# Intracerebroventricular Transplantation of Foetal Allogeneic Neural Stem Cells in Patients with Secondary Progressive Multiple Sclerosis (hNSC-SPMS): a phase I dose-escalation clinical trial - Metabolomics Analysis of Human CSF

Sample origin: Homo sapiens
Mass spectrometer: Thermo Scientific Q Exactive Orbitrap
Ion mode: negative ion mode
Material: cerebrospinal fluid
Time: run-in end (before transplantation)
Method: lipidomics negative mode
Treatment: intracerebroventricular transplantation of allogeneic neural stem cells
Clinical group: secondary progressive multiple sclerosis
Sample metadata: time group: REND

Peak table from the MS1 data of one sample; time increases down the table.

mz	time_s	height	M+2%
204.1236	3	7.9e3	-
244.1555	4	9.2e3	-
155.0353	4	6.6e3	-
324.1933	4	9.7e3	-
182.1180	4	7.6e3	-
203.1185	5	7.6e3	-
300.1468	5	9.5e3	-
226.1086	5	8.6e3	-
175.0506	5	7.5e3	-
195.0882	5	6.4e3	-
272.1408	5	9.5e3	-
285.1465	5	6.8e3	-
164.0457	6	8.2e3	-
524.1357	6	8.0e3	-
247.1452	6	6.9e3	-
183.1383	6	6.7e3	-
508.1216	6	1.1e4	-
595.1014	6	6.6e3	-
183.1020	7	8.9e3	-
129.0545	7	8.0e3	-
284.1517	8	8.3e3	-
136.0393	8	6.6e3	-
200.8583	8	1.0e4	-
194.1181	8	9.1e3	-
237.9925	8	8.8e3	-
272.1411	8	8.9e3	-
172.0618	8	8.7e3	-
298.1774	9	8.6e3	-
806.4038	12	1.2e5	-
308.7938	15	1.1e5	-
450.7530	16	1.2e5	-
632.6424	16	1.1e5	-
344.9037	16	1.1e5	-
636.7208	16	1.1e5	-
710.7349	16	1.0e5	-
436.8017	16	1.0e5	-
572.1127	16	1.0e5	-
740.7713	16	9.8e4	-
460.8482	16	9.7e4	-
690.6022	16	9.3e4	-
796.7319	16	9.1e4	-
330.8672	16	8.2e4	-
316.8069	17	1.2e5	-
498.8420	17	1.1e5	-
786.8621	17	1.1e5	-
239.0770	17	1.1e5	-
332.8383	17	1.0e5	-
820.6937	17	1.0e5	-
324.9222	17	9.4e4	-
570.6896	17	9.3e4	-
554.8291	17	9.1e4	-
354.9114	17	8.7e4	-
275.0543	17	8.2e4	-
512.9725	17	8.0e4	-
704.7766	19	1.2e5	-
588.9423	19	1.1e5	-
670.8613	19	9.8e4	-
506.8545	19	8.7e4	-
430.9695	19	8.6e4	-
626.8537	20	1.2e5	-
588.8581	20	1.1e5	-
706.8589	20	1.1e5	-
378.9559	20	9.7e4	-
600.9212	20	9.2e4	-
518.9176	20	8.1e4	-
240.9652	20	8.0e4	-
878.8795	21	1.2e5	-
730.9028	21	1.2e5	-
648.9840	21	1.1e5	-
568.9780	21	1.1e5	-
592.9397	21	1.1e5	-
731.0116	21	1.0e5	-
880.9613	21	9.9e4	-
486.8915	21	9.3e4	-
624.8824	21	8.8e4	-
706.9681	21	8.8e4	-
510.9358	21	8.6e4	-
619.0201	21	8.4e4	-
360.9901	21	8.0e4	-
706.8862	21	7.0e4	-
500.9520	21	6.8e4	-
127.0001	22	1.2e5	-
320.9971	22	1.2e5	-
960.8855	22	1.1e5	-
754.9758	22	1.0e5	-
524.9960	22	1.0e5	-
209.0039	22	9.9e4	-
224.9335	22	8.4e4	-
926.9673	22	8.1e4	-
484.9203	22	8.1e4	-
860.9956	22	7.7e4	-
844.9651	22	7.4e4	-
542.8781	22	6.6e4	-
428.9324	22	6.2e4	-
836.9812	22	5.5e4	-
568.9209	22	4.9e4	-
442.9928	24	1.1e5	-
396.9718	24	9.4e4	-
262.9294	24	8.5e4	-
204.9701	24	8.2e4	-
